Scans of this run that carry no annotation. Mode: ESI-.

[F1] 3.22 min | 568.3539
peakList:
  - {MZ: 61.9880, I: 50}
  - {MZ: 73.0419, I: 21}
  - {MZ: 80.9232, I: 21}
  - {MZ: 92.9199, I: 21}
  - {MZ: 115.9988, I: 21}
  - {MZ: 121.9519, I: 21}
  - {MZ: 122.9783, I: 21}
  - {MZ: 123.9824, I: 21}
  - {MZ: 126.9986, I: 21}
  - {MZ: 197.1963, I: 21}
  - {MZ: 204.0493, I: 21}
  - {MZ: 213.0021, I: 21}
  - {MZ: 242.0819, I: 21}
  - {MZ: 243.0865, I: 21}
  - {MZ: 247.1082, I: 21}
  - {MZ: 269.2107, I: 75}
  - {MZ: 298.8456, I: 21}
  - {MZ: 301.2165, I: 21}
  - {MZ: 312.8459, I: 25}
  - {MZ: 468.1954, I: 25}
  - {MZ: 494.2768, I: 100}
  - {MZ: 505.1902, I: 25}

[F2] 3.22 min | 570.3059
peakList:
  - {MZ: 59.0140, I: 29}
  - {MZ: 78.9656, I: 29}
  - {MZ: 116.9239, I: 33}
  - {MZ: 119.9228, I: 29}
  - {MZ: 122.9814, I: 33}
  - {MZ: 170.0410, I: 29}
  - {MZ: 183.0630, I: 29}
  - {MZ: 199.0180, I: 29}
  - {MZ: 224.0657, I: 29}
  - {MZ: 237.0184, I: 29}
  - {MZ: 242.0863, I: 29}
  - {MZ: 259.0320, I: 29}
  - {MZ: 269.1992, I: 33}
  - {MZ: 271.2251, I: 33}
  - {MZ: 275.1692, I: 29}
  - {MZ: 280.2745, I: 29}
  - {MZ: 380.1791, I: 67}
  - {MZ: 487.9517, I: 33}
  - {MZ: 494.2799, I: 33}
  - {MZ: 496.3128, I: 100}
  - {MZ: 508.2144, I: 33}
  - {MZ: 526.2425, I: 33}

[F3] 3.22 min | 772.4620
peakList:
  - {MZ: 146.9608, I: 43}
  - {MZ: 180.9982, I: 43}
  - {MZ: 206.0132, I: 43}
  - {MZ: 229.9987, I: 43}
  - {MZ: 247.1016, I: 43}
  - {MZ: 261.0511, I: 43}
  - {MZ: 271.2274, I: 43}
  - {MZ: 281.0797, I: 43}
  - {MZ: 296.1357, I: 43}
  - {MZ: 316.0481, I: 43}
  - {MZ: 352.2426, I: 43}
  - {MZ: 370.1462, I: 43}
  - {MZ: 388.1198, I: 43}
  - {MZ: 467.9583, I: 43}
  - {MZ: 469.1477, I: 43}
  - {MZ: 496.3097, I: 100}
  - {MZ: 570.3341, I: 50}
  - {MZ: 627.1911, I: 50}
  - {MZ: 630.8495, I: 50}
  - {MZ: 698.3763, I: 50}
  - {MZ: 728.3873, I: 100}
  - {MZ: 772.4573, I: 50}

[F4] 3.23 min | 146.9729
peakList:
  - {MZ: 45.9959, I: 7}
  - {MZ: 61.9891, I: 100}

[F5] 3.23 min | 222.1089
peakList:
  - {MZ: 44.9997, I: 50}
  - {MZ: 59.0150, I: 50}
  - {MZ: 60.0179, I: 43}
  - {MZ: 61.9902, I: 100}
  - {MZ: 77.0418, I: 43}
  - {MZ: 79.9615, I: 43}
  - {MZ: 80.9623, I: 43}
  - {MZ: 87.0079, I: 43}
  - {MZ: 89.0250, I: 50}
  - {MZ: 96.9605, I: 43}
  - {MZ: 116.0260, I: 43}
  - {MZ: 119.0395, I: 43}
  - {MZ: 123.9026, I: 43}
  - {MZ: 124.0059, I: 43}
  - {MZ: 133.9762, I: 43}
  - {MZ: 136.0139, I: 43}
  - {MZ: 137.0204, I: 43}
  - {MZ: 151.0226, I: 100}
  - {MZ: 152.0380, I: 50}
  - {MZ: 158.9879, I: 43}
  - {MZ: 179.0241, I: 43}
  - {MZ: 180.0428, I: 43}

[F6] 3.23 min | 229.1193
peakList:
  - {MZ: 41.0031, I: 43}
  - {MZ: 42.0008, I: 50}
  - {MZ: 43.0206, I: 43}
  - {MZ: 57.0347, I: 43}
  - {MZ: 57.9757, I: 50}
  - {MZ: 59.0150, I: 100}
  - {MZ: 61.0182, I: 43}
  - {MZ: 61.9913, I: 43}
  - {MZ: 65.0136, I: 43}
  - {MZ: 66.0077, I: 43}
  - {MZ: 71.0144, I: 43}
  - {MZ: 79.9577, I: 50}
  - {MZ: 80.9181, I: 50}
  - {MZ: 95.0534, I: 100}
  - {MZ: 96.9591, I: 50}
  - {MZ: 111.0164, I: 50}
  - {MZ: 137.0928, I: 100}
  - {MZ: 139.0777, I: 50}
  - {MZ: 153.0864, I: 50}
  - {MZ: 155.1083, I: 50}
  - {MZ: 169.0054, I: 50}
  - {MZ: 201.0313, I: 50}

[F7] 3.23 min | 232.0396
peakList:
  - {MZ: 41.0049, I: 29}
  - {MZ: 45.0006, I: 29}
  - {MZ: 45.9940, I: 29}
  - {MZ: 59.0096, I: 33}
  - {MZ: 61.9935, I: 33}
  - {MZ: 93.0351, I: 29}
  - {MZ: 95.0493, I: 29}
  - {MZ: 97.0131, I: 29}
  - {MZ: 98.0317, I: 29}
  - {MZ: 116.0518, I: 29}
  - {MZ: 119.0303, I: 29}
  - {MZ: 127.0224, I: 29}
  - {MZ: 133.0458, I: 29}
  - {MZ: 134.0624, I: 100}
  - {MZ: 152.0727, I: 67}
  - {MZ: 153.0899, I: 29}
  - {MZ: 172.1438, I: 29}
  - {MZ: 172.9856, I: 29}
  - {MZ: 177.0384, I: 29}
  - {MZ: 187.9879, I: 29}

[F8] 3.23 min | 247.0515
peakList:
  - {MZ: 41.9999, I: 43}
  - {MZ: 57.9778, I: 43}
  - {MZ: 59.0118, I: 50}
  - {MZ: 61.9858, I: 50}
  - {MZ: 76.0202, I: 43}
  - {MZ: 79.9527, I: 50}
  - {MZ: 80.9661, I: 100}
  - {MZ: 81.9542, I: 43}
  - {MZ: 89.0436, I: 43}
  - {MZ: 91.0304, I: 43}
  - {MZ: 92.8861, I: 43}
  - {MZ: 95.0274, I: 43}
  - {MZ: 97.0449, I: 50}
  - {MZ: 106.9848, I: 50}
  - {MZ: 119.0349, I: 50}
  - {MZ: 121.0349, I: 43}
  - {MZ: 124.0043, I: 50}
  - {MZ: 130.9935, I: 43}
  - {MZ: 134.0592, I: 43}
  - {MZ: 139.0479, I: 100}
  - {MZ: 141.0119, I: 43}
  - {MZ: 204.0553, I: 50}

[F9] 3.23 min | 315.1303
peakList:
  - {MZ: 45.9940, I: 5}
  - {MZ: 59.0161, I: 17}
  - {MZ: 71.0144, I: 5}
  - {MZ: 79.9577, I: 6}
  - {MZ: 80.9168, I: 5}
  - {MZ: 98.0275, I: 6}
  - {MZ: 100.0385, I: 11}
  - {MZ: 101.0305, I: 6}
  - {MZ: 109.0411, I: 6}
  - {MZ: 122.9783, I: 11}
  - {MZ: 124.9670, I: 6}
  - {MZ: 130.0527, I: 11}
  - {MZ: 169.1004, I: 6}
  - {MZ: 173.0152, I: 6}
  - {MZ: 174.9801, I: 6}
  - {MZ: 214.9323, I: 6}
  - {MZ: 215.0992, I: 6}
  - {MZ: 217.0016, I: 11}
  - {MZ: 223.0403, I: 11}
  - {MZ: 255.2327, I: 100}
  - {MZ: 269.1300, I: 6}
  - {MZ: 277.1425, I: 22}

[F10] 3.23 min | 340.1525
peakList:
  - {MZ: 59.0129, I: 3}
  - {MZ: 61.9869, I: 100}
  - {MZ: 89.0250, I: 3}
  - {MZ: 118.0022, I: 3}
  - {MZ: 183.1409, I: 3}
  - {MZ: 255.2327, I: 10}

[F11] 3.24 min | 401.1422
peakList:
  - {MZ: 59.0172, I: 13}
  - {MZ: 61.9891, I: 19}
  - {MZ: 63.0134, I: 6}
  - {MZ: 78.9181, I: 6}
  - {MZ: 79.9589, I: 13}
  - {MZ: 80.9168, I: 6}
  - {MZ: 94.9835, I: 13}
  - {MZ: 114.0545, I: 6}
  - {MZ: 122.9721, I: 100}
  - {MZ: 126.9036, I: 6}
  - {MZ: 146.9267, I: 6}
  - {MZ: 150.9570, I: 6}
  - {MZ: 152.0086, I: 6}
  - {MZ: 152.9943, I: 6}
  - {MZ: 154.0250, I: 6}
  - {MZ: 187.0142, I: 6}
  - {MZ: 191.1106, I: 6}
  - {MZ: 217.0016, I: 13}
  - {MZ: 234.9869, I: 6}
  - {MZ: 236.9470, I: 6}
  - {MZ: 302.9555, I: 6}
  - {MZ: 313.0970, I: 13}

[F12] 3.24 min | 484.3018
peakList:
  - {MZ: 61.9935, I: 100}
  - {MZ: 71.0061, I: 43}
  - {MZ: 112.9601, I: 43}
  - {MZ: 114.0020, I: 43}
  - {MZ: 122.9736, I: 100}
  - {MZ: 124.0075, I: 43}
  - {MZ: 124.9749, I: 43}
  - {MZ: 126.9020, I: 43}
  - {MZ: 128.0715, I: 43}
  - {MZ: 135.8959, I: 43}
  - {MZ: 140.0173, I: 43}
  - {MZ: 152.9960, I: 43}
  - {MZ: 172.1236, I: 43}
  - {MZ: 176.9730, I: 43}
  - {MZ: 178.0252, I: 43}
  - {MZ: 184.0721, I: 43}
  - {MZ: 186.0584, I: 43}
  - {MZ: 192.0228, I: 43}
  - {MZ: 200.0999, I: 100}
  - {MZ: 319.9147, I: 50}
  - {MZ: 442.2651, I: 50}
  - {MZ: 452.1104, I: 50}

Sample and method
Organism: Haliotis discus hannai
Instrument: ABI Sciex 5600 TripleTOF
Method: negative ion mode, HILIC
Material: hepatopancreas
Acclimation: 30 °C for 62 days
Treatment: 31 °C acute heat for 3 hours
Sample: chromatography: HILIC; Acquity UPLC BEH Amide (100 x 2.1mm, 1.7µm); heat exposure: group H exposure to 31°C for 3hours
Study: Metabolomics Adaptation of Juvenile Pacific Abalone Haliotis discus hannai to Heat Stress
